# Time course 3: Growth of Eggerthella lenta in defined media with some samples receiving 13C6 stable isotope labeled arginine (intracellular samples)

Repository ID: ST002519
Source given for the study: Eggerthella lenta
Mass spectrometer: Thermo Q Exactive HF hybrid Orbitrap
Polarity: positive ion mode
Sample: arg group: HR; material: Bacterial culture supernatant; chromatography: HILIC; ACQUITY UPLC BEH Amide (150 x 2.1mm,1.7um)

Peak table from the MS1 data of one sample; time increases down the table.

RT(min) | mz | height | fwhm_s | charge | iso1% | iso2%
6.36 | 77.039 | 6.9e5 | 4 | 1 | 8 | -
6.36 | 270.155 | 2.2e5 | 5 | - | - | -
6.36 | 253.128 | 1.6e5 | 4 | - | - | -
6.36 | 146.118 | 6.6e4 | 3 | - | - | -
6.37 | 106.086 | 2.0e5 | 6 | - | - | -
6.38 | 60.056 | 3.9e5 | 10 | - | - | -
6.38 | 173.128 | 1.8e5 | 4 | - | - | -
6.38 | 213.213 | 1.4e5 | 10 | - | - | -
6.40 | 214.064 | 1.1e5 | 21 | - | - | -
6.41 | 214.148 | 3.2e5 | 7 | 1 | 13 | -
6.42 | 142.962 | 7.6e4 | 10 | - | - | -
6.43 | 90.055 | 4.4e5 | 16 | - | - | -
6.43 | 113.964 | 2.9e5 | 12 | - | - | -
6.43 | 60.045 | 2.8e5 | 5 | - | - | -
6.43 | 120.104 | 2.1e5 | 33 | - | - | -
6.43 | 196.180 | 1.6e5 | 19 | - | - | -
6.43 | 215.105 | 1.3e5 | 15 | - | - | -
6.43 | 215.105 | 1.0e5 | 9 | - | - | -
6.43 | 64.016 | 6.2e4 | 21 | - | - | -
6.43 | 214.211 | 5.1e4 | 47 | - | - | -
6.43 | 99.055 | 4.3e4 | 15 | - | - | -
6.44 | 88.076 | 2.8e5 | 5 | - | - | -
6.44 | 106.086 | 2.4e5 | 6 | - | - | -
6.44 | 234.956 | 5.5e4 | 41 | - | - | -
6.45 | 198.177 | 2.2e5 | 8 | - | - | -
6.45 | 158.024 | 1.3e5 | 11 | - | - | -
6.45 | 197.168 | 8.7e4 | 20 | - | - | -
6.46 | 170.027 | 1.2e5 | 5 | - | - | -
6.46 | 215.080 | 8.1e4 | 3 | - | - | -
6.46 | 118.069 | 5.6e4 | 23 | - | - | -
6.47 | 214.972 | 1.5e5 | 12 | - | - | -
6.47 | 125.071 | 1.2e5 | 21 | - | - | -
6.47 | 214.053 | 7.5e4 | 8 | - | - | -
6.47 | 231.103 | 6.4e4 | 36 | - | - | -
6.47 | 196.152 | 5.6e4 | 3 | - | - | -
6.47 | 215.035 | 4.4e4 | 48 | - | - | -
6.48 | 142.086 | 2.9e5 | 14 | - | - | -
6.48 | 70.065 | 2.8e5 | 25 | - | - | -
6.48 | 60.045 | 2.2e5 | 6 | - | - | -
6.48 | 73.076 | 1.9e5 | 4 | - | - | -
6.48 | 216.074 | 6.5e4 | 6 | - | - | -
6.48 | 193.930 | 6.2e4 | 23 | - | - | -
6.48 | 209.092 | 4.6e4 | 11 | - | - | -
6.49 | 180.102 | 2.1e5 | 4 | - | - | -
6.49 | 214.130 | 7.0e4 | 15 | - | - | -
6.49 | 214.057 | 6.6e4 | 7 | - | - | -
6.49 | 233.122 | 5.6e4 | 10 | - | - | -
6.50 | 214.028 | 1.3e5 | 4 | - | - | -
6.50 | 198.196 | 5.9e4 | 6 | - | - | -
6.52 | 267.214 | 2.0e5 | 3 | - | - | -
6.53 | 196.160 | 2.3e5 | 24 | - | - | -
6.53 | 95.049 | 2.0e5 | 14 | - | - | -
6.55 | 88.076 | 2.3e5 | 3 | - | - | -
6.55 | 159.027 | 4.3e4 | 8 | - | - | -
6.56 | 214.031 | 3.0e5 | 9 | - | - | -
6.56 | 146.118 | 2.5e5 | 4 | - | - | -
6.56 | 73.076 | 2.0e5 | 3 | - | - | -
6.56 | 88.095 | 9.6e4 | 55 | - | - | -
6.56 | 196.152 | 5.6e4 | 6 | - | - | -
6.56 | 260.151 | 5.3e4 | 21 | - | - | -
6.57 | 60.045 | 2.7e5 | 7 | - | - | -
6.57 | 76.076 | 1.4e5 | 3 | - | - | -
6.57 | 308.859 | 5.6e4 | 14 | - | - | -
6.58 | 90.055 | 3.8e5 | 6 | - | - | -
6.58 | 214.138 | 5.6e4 | 15 | - | - | -
6.59 | 160.133 | 7.6e4 | 6 | - | - | -
6.59 | 235.145 | 7.0e4 | 3 | - | - | -
6.59 | 78.042 | 5.1e4 | 9 | - | - | -
6.59 | 158.035 | 4.6e4 | 45 | - | - | -
6.60 | 163.129 | 2.9e5 | 3 | - | - | -
6.60 | 73.076 | 1.9e5 | 7 | - | - | -
6.60 | 196.119 | 7.5e4 | 46 | - | - | -
6.60 | 195.123 | 4.5e4 | 11 | - | - | -
6.60 | 140.082 | 4.3e4 | 4 | - | - | -
6.62 | 70.065 | 2.9e5 | 8 | - | - | -
6.62 | 105.045 | 1.6e5 | 9 | - | - | -
6.62 | 84.045 | 4.7e4 | 53 | - | - | -
6.63 | 72.081 | 4.9e5 | 6 | - | - | -
6.63 | 214.070 | 3.7e5 | 3 | - | - | -
6.63 | 711.071 | 1.5e5 | 5 | 1 | 16 | 107
6.63 | 715.065 | 1.3e5 | 6 | - | - | -
6.63 | 717.062 | 7.6e4 | 5 | - | - | -
6.63 | 196.152 | 7.3e4 | 7 | - | - | -
6.63 | 709.074 | 6.4e4 | 5 | - | - | -
6.63 | 216.074 | 4.4e4 | 7 | - | - | -
6.64 | 214.150 | 1.9e5 | 4 | - | - | -
6.64 | 360.202 | 1.2e5 | 3 | - | - | -
6.66 | 75.100 | 4.3e5 | 6 | - | - | -
6.67 | 84.911 | 3.2e5 | 2 | - | - | -
6.67 | 214.067 | 2.3e5 | 4 | - | - | -
6.67 | 85.076 | 1.2e5 | 3 | - | - | -
6.68 | 214.146 | 3.3e5 | 21 | 1 | 12 | -
6.68 | 214.112 | 2.0e5 | 11 | - | - | -
6.68 | 142.004 | 1.8e5 | 40 | - | - | -
6.68 | 95.049 | 1.8e5 | 5 | - | - | -
6.68 | 98.071 | 5.4e4 | 12 | - | - | -
6.68 | 200.074 | 4.5e4 | 25 | - | - | -
6.69 | 206.085 | 2.8e5 | 5 | - | - | -
6.69 | 88.076 | 1.8e5 | 4 | - | - | -
6.69 | 86.909 | 1.4e5 | 5 | - | - | -
